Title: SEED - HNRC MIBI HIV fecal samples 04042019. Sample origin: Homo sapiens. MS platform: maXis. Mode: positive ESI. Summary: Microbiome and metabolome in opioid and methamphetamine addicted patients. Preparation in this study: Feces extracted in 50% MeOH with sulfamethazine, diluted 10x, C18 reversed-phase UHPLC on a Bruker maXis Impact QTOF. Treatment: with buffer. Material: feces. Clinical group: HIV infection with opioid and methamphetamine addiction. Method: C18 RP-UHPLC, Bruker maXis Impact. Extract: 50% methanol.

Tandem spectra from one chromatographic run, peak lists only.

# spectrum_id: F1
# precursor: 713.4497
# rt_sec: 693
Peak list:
643.5328; 55%
644.5359; 15%
645.5399; 6%
711.5824; 3%
713.4504; 100%
END

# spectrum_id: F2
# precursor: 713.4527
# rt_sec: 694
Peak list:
90.9772; 4%
643.5344; 33%
644.5369; 16%
645.5345; 4%
713.4481; 100%
END

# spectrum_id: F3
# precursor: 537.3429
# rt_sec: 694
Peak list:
281.2997; 5%
282.2809; 15%
283.2863; 5%
299.3098; 2%
401.3008; 1%
534.5007; 3%
535.3346; 1%
537.3441; 100%
END

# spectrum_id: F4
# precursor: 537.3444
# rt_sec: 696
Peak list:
256.2614; 1%
281.2984; 3%
282.2811; 10%
283.2808; 2%
299.3112; 1%
534.5126; 2%
535.3224; 1%
535.5273; 1%
537.3444; 100%
END

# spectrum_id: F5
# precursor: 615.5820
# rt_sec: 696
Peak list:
612.4144; 5%
612.5428; 6%
613.5361; 4%
615.5838; 100%
END

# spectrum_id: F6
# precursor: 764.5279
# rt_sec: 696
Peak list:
438.2838; 5%
693.5414; 7%
761.4808; 4%
764.5309; 100%
END

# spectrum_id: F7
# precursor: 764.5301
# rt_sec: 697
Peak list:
101.0717; 3%
158.9640; 3%
617.5138; 4%
643.5442; 3%
693.5556; 5%
694.5544; 3%
764.5283; 100%
END

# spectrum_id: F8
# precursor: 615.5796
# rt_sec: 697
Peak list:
615.4803; 5%
615.5836; 100%
615.6571; 5%
END

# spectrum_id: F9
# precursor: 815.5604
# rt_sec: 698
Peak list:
226.9525; 5%
764.5367; 8%
765.1904; 5%
780.5406; 4%
812.8859; 9%
813.2183; 6%
813.5710; 7%
813.8958; 6%
815.5629; 100%
END

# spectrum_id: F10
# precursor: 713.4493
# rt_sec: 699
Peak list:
643.5313; 11%
644.5297; 8%
645.5322; 3%
713.4489; 100%
END

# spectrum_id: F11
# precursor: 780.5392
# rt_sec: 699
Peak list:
617.5113; 12%
643.5294; 9%
644.5327; 7%
713.4345; 5%
713.4870; 6%
778.8636; 8%
780.5430; 100%
END

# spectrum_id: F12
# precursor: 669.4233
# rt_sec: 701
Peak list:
226.9527; 2%
669.4212; 100%
END

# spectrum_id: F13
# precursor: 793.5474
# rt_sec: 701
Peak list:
233.1898; 4%
277.2209; 4%
643.5343; 4%
644.5224; 4%
713.4408; 6%
758.5424; 4%
764.5260; 7%
793.5468; 100%
END

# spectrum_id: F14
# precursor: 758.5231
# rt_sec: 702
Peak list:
277.2220; 4%
409.7718; 3%
617.5185; 5%
625.4006; 8%
693.5510; 5%
758.5248; 100%
END

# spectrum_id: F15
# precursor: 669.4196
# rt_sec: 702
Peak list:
216.9240; 2%
669.4229; 100%
END

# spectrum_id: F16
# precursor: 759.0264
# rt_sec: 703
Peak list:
467.3095; 4%
643.5382; 4%
757.4738; 100%
759.0278; 66%
END

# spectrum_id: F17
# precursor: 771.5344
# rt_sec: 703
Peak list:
643.5269; 9%
644.5326; 6%
669.4186; 4%
693.5469; 4%
713.4563; 4%
714.4589; 4%
771.5350; 100%
END

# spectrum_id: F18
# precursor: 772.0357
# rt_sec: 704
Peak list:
625.3920; 4%
643.5275; 8%
644.5292; 4%
669.4094; 3%
713.4500; 3%
772.0338; 100%
END

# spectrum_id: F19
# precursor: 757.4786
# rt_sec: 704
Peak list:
643.5298; 5%
755.5659; 4%
757.4739; 100%
END

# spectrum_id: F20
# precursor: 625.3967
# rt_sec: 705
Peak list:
127.9873; 1%
158.9626; 2%
267.9393; 2%
269.9362; 2%
281.0554; 1%
329.9589; 3%
331.9545; 2%
333.9518; 2%
341.2465; 1%
393.9736; 4%
413.9791; 3%
415.9668; 2%
455.9893; 2%
475.9970; 4%
477.9911; 4%
540.0066; 12%
541.0152; 3%
558.0120; 3%
602.0168; 2%
622.0308; 90%
623.0349; 27%
625.3948; 100%
END

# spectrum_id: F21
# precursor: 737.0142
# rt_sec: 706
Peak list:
713.4506; 6%
735.4955; 9%
737.0142; 100%
END

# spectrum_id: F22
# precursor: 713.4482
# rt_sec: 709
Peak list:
226.9496; 3%
581.3593; 4%
643.5353; 7%
644.5370; 6%
711.5327; 3%
713.4477; 100%
END

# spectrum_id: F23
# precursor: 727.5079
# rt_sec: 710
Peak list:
581.3704; 3%
625.4177; 3%
669.4137; 3%
670.4271; 4%
685.4401; 15%
686.4428; 8%
727.5084; 100%
END

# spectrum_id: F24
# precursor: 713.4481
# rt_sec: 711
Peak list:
537.3542; 3%
644.5343; 3%
711.1627; 4%
713.4513; 100%
END

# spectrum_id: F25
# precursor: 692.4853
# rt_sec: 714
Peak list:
328.2298; 6%
341.2363; 4%
623.4981; 6%
625.3896; 9%
692.4843; 100%
END

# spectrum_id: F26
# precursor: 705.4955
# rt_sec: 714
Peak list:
226.9549; 6%
355.0726; 5%
625.3903; 5%
669.4227; 5%
705.4960; 100%
END

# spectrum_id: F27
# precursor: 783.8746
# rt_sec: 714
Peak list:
714.4572; 4%
781.1807; 4%
782.1879; 4%
783.8726; 100%
END

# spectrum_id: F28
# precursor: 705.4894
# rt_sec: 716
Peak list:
226.9527; 10%
371.1000; 4%
625.3920; 6%
705.4944; 100%
END

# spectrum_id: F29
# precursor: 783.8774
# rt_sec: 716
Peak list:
226.9475; 9%
447.2872; 4%
467.3187; 7%
781.1920; 4%
782.1890; 5%
783.8740; 100%
END

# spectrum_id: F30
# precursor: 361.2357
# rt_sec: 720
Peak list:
90.9740; 6%
249.1087; 4%
361.2347; 100%
END
